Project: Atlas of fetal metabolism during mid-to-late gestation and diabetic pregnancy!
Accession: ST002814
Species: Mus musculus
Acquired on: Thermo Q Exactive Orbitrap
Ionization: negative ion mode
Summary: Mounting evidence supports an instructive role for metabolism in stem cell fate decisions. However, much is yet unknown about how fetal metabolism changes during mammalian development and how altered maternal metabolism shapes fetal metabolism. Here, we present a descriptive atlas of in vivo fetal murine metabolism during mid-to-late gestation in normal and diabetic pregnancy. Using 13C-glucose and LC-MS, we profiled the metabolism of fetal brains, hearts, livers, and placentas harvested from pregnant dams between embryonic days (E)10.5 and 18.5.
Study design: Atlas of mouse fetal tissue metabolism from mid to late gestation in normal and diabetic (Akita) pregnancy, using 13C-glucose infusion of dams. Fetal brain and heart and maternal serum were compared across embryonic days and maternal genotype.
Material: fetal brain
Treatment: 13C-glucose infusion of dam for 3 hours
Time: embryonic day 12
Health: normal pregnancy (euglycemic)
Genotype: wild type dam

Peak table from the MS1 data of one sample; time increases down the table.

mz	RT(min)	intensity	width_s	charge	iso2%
182.0078	8.92	9.4e4	31	-	-
364.0637	8.92	5.9e4	16	-	-
232.0204	8.92	3.4e4	19	-	-
503.1591	8.92	2.2e4	22	-	-
357.9455	8.97	1.5e5	16	-	-
203.0657	8.97	1.0e5	19	-	-
138.0179	8.97	9.9e4	47	-	-
489.9907	8.97	7.7e4	22	-	-
252.0377	8.97	6.4e4	19	-	-
574.9582	8.97	6.3e4	9	-	-
445.0155	8.97	6.1e4	13	-	-
194.9953	8.97	5.8e4	25	-	-
387.1154	8.97	4.8e4	19	-	-
217.0450	8.97	3.7e4	16	-	-
174.9452	9.02	1.6e5	29	-	-
238.8928	9.02	1.3e5	16	-	-
220.8821	9.02	1.2e5	16	-	-
326.9870	9.02	1.2e5	16	-	-
433.9399	9.02	1.2e5	19	-	-
264.0712	9.02	1.0e5	16	-	-
395.9983	9.02	9.8e4	16	-	-
455.9223	9.02	9.4e4	16	-	-
122.9052	9.02	8.7e4	22	-	-
96.9782	9.02	8.0e4	35	-	-
96.9581	9.02	7.8e4	22	-	-
285.0174	9.02	7.6e4	19	-	-
523.9956	9.02	7.4e4	22	-	-
134.0093	9.02	6.9e4	26	-	-
96.9708	9.02	6.7e4	26	-	-
553.8987	9.02	4.4e4	16	-	-
96.9553	9.02	4.0e4	22	-	-
280.0342	9.02	3.8e4	32	-	-
511.9595	9.02	3.6e4	22	-	-
270.0275	9.02	3.2e4	73	-	-
110.0230	9.02	2.0e4	25	-	-
334.8778	9.07	2.0e5	19	-	-
133.0057	9.07	2.0e5	22	1	56
196.9490	9.07	1.4e5	16	-	-
133.0040	9.07	1.3e5	19	-	-
363.0175	9.07	1.2e5	22	-	-
531.9164	9.07	1.0e5	16	-	-
222.0603	9.07	9.8e4	22	-	-
132.9999	9.07	9.0e4	22	-	-
98.9721	9.07	8.6e4	32	-	-
294.9261	9.07	8.2e4	16	-	-
236.9012	9.07	8.2e4	16	-	-
280.0118	9.07	7.2e4	25	-	-
396.9896	9.07	6.1e4	22	-	-
352.8881	9.07	6.1e4	19	-	-
182.9953	9.07	6.0e4	25	-	-
336.8693	9.07	5.7e4	13	-	-
96.9427	9.07	5.3e4	26	-	-
198.9161	9.07	5.1e4	32	-	-
274.9796	9.07	5.0e4	13	-	-
448.0608	9.07	4.7e4	16	-	-
651.8749	9.07	4.6e4	16	-	-
96.9937	9.07	4.5e4	29	-	-
139.0052	9.07	4.3e4	22	-	-
336.8853	9.07	4.1e4	29	-	-
629.8931	9.07	3.8e4	16	-	-
432.8539	9.07	3.7e4	13	-	-
359.1176	9.07	3.4e4	16	-	-
274.9378	9.07	3.3e4	16	-	-
662.9848	9.07	3.3e4	16	-	-
311.1672	9.07	2.7e4	146	-	-
91.0294	9.07	2.2e4	73	-	-
216.9144	9.07	1.8e4	19	-	-
118.0119	9.13	2.1e5	22	-	-
265.0413	9.13	2.0e5	26	-	-
264.0346	9.13	1.9e5	41	-	-
161.0437	9.13	1.8e5	26	-	-
262.0312	9.13	1.7e5	26	-	-
274.0240	9.13	1.7e5	16	-	-
192.0496	9.13	1.4e5	16	-	-
362.0112	9.13	1.2e5	19	-	-
320.0651	9.13	1.2e5	16	-	-
360.0075	9.13	1.1e5	19	-	-
512.8193	9.13	9.9e4	19	-	-
543.0269	9.13	9.9e4	22	-	-
454.9737	9.13	9.0e4	19	1	-
182.9542	9.13	7.5e4	66	-	-
316.9524	9.13	7.2e4	16	-	-
414.8437	9.13	6.5e4	16	-	-
395.0610	9.13	6.5e4	22	-	-
196.8930	9.13	6.4e4	22	-	-
386.9670	9.13	6.3e4	16	-	-
504.0085	9.13	6.2e4	25	-	-
276.0304	9.13	6.1e4	16	-	-
96.9713	9.13	6.0e4	32	-	-
309.9937	9.13	5.8e4	16	-	-
738.9804	9.13	5.8e4	13	-	-
560.1371	9.13	4.8e4	16	-	-
115.0151	9.13	4.8e4	19	-	-
96.9566	9.13	4.7e4	22	-	-
201.0364	9.13	4.7e4	22	-	-
641.0035	9.13	4.6e4	13	-	-
610.7963	9.13	4.5e4	16	-	-
194.9746	9.13	4.5e4	16	-	-
115.0062	9.13	4.3e4	22	-	-
267.0344	9.13	4.2e4	19	-	-
295.0225	9.13	4.1e4	22	-	-
488.8744	9.13	3.9e4	19	-	-
125.0226	9.13	3.6e4	19	-	-
351.0357	9.13	3.4e4	19	-	-
96.9810	9.13	3.3e4	35	-	-
136.9478	9.13	3.1e4	35	-	-
272.9461	9.13	2.7e4	19	-	-
115.0349	9.13	2.5e4	16	-	-
199.0960	9.13	1.8e4	41	-	-
133.0192	9.18	2.1e5	19	-	-
134.0105	9.18	1.7e5	19	-	-
132.9920	9.18	1.5e5	22	-	-
269.9765	9.18	1.5e5	16	-	-
299.0133	9.18	1.3e5	26	-	-
364.9425	9.18	1.2e5	16	-	-
134.0200	9.18	1.2e5	16	-	-
387.0079	9.18	1.2e5	16	-	-
308.9903	9.18	1.1e5	16	-	-
252.9716	9.18	1.1e5	19	-	-
134.0337	9.18	1.1e5	16	-	-
510.8577	9.18	9.8e4	16	-	-
278.0292	9.18	9.6e4	13	-	-
133.9750	9.18	8.9e4	22	-	-
200.9846	9.18	8.4e4	19	-	-
72.9914	9.18	7.8e4	25	-	-
72.0155	9.18	7.0e4	19	-	-
134.9778	9.18	6.3e4	16	-	-
263.0350	9.18	6.0e4	26	-	-
406.0316	9.18	5.5e4	22	-	-
350.9481	9.18	5.1e4	16	-	-
434.8621	9.18	5.0e4	19	-	-
412.8673	9.18	5.0e4	22	-	-
154.9944	9.18	4.7e4	19	-	-
379.0270	9.18	4.6e4	13	-	-
133.9934	9.18	4.3e4	16	-	-
310.9969	9.18	3.9e4	13	-	-
198.0027	9.18	3.9e4	22	-	-
73.0189	9.18	3.9e4	16	-	-
389.0141	9.18	3.7e4	13	-	-
601.9846	9.18	3.6e4	16	-	-
608.8334	9.18	3.1e4	19	-	-
330.8776	9.18	2.8e4	19	-	-
141.0175	9.18	2.4e4	38	-	-
157.0600	9.18	1.9e4	549	-	-
303.0106	9.23	2.1e5	16	-	-
480.9795	9.23	1.9e5	26	1	-
338.9868	9.23	1.7e5	13	-	-
308.0558	9.23	1.2e5	38	-	-
292.0417	9.23	1.2e5	16	-	-
290.0349	9.23	1.1e5	22	-	-
133.0020	9.23	1.0e5	26	-	-
304.0140	9.23	9.1e4	16	-	-
291.0382	9.23	9.0e4	16	-	-
135.0369	9.23	8.7e4	16	-	-
133.0345	9.23	8.6e4	19	-	-
502.9486	9.23	7.6e4	19	1	-
293.0449	9.23	6.9e4	16	-	-
305.0173	9.23	6.6e4	16	-	-
402.9662	9.23	6.6e4	19	-	-
96.9789	9.23	6.0e4	32	-	-
361.0161	9.23	5.2e4	13	-	-
308.0970	9.23	4.3e4	16	-	-
115.0165	9.23	3.7e4	13	-	-
532.8383	9.23	3.6e4	19	-	-
390.0177	9.23	3.6e4	13	-	-
454.8359	9.23	3.3e4	22	-	-
417.0182	9.23	3.2e4	22	-	-
207.0011	9.23	3.2e4	19	-	-
411.9934	9.28	1.9e5	22	-	-
348.0236	9.28	1.2e5	19	-	-
319.0418	9.28	9.9e4	35	1	-
306.0206	9.28	8.7e4	16	-	-
535.0341	9.28	8.2e4	19	-	-
146.0077	9.28	7.5e4	22	-	-
118.9499	9.28	7.2e4	42	-	-
250.9708	9.28	5.4e4	19	-	-
406.0903	9.28	4.8e4	16	-	-
484.0141	9.28	4.8e4	16	-	-
321.0485	9.28	3.2e4	13	-	-
497.0523	9.28	2.9e4	13	-	-
250.1434	9.28	1.9e4	160	-	-
86.0231	9.28	1.8e4	205	-	-
261.1483	9.28	1.7e4	150	-	-
326.9718	9.34	1.0e5	16	-	-
190.9499	9.34	5.7e4	19	-	-
207.0049	9.34	4.6e4	28	-	-
426.9116	9.34	3.9e4	16	-	-
425.0359	9.34	3.0e4	13	-	-
180.9503	9.34	2.1e4	29	-	-
207.0268	9.34	1.9e4	19	-	-
289.1140	9.39	2.0e5	16	1	-
242.0326	9.39	1.2e5	25	-	-
368.9980	9.39	9.0e4	19	-	-
228.9950	9.39	8.6e4	16	-	-
182.0112	9.39	5.7e4	19	-	-
346.9460	9.39	5.3e4	25	-	-
663.0214	9.39	5.3e4	13	-	-
587.0271	9.39	4.9e4	13	-	-
522.0376	9.39	4.3e4	22	-	-
424.9484	9.39	3.9e4	13	-	-
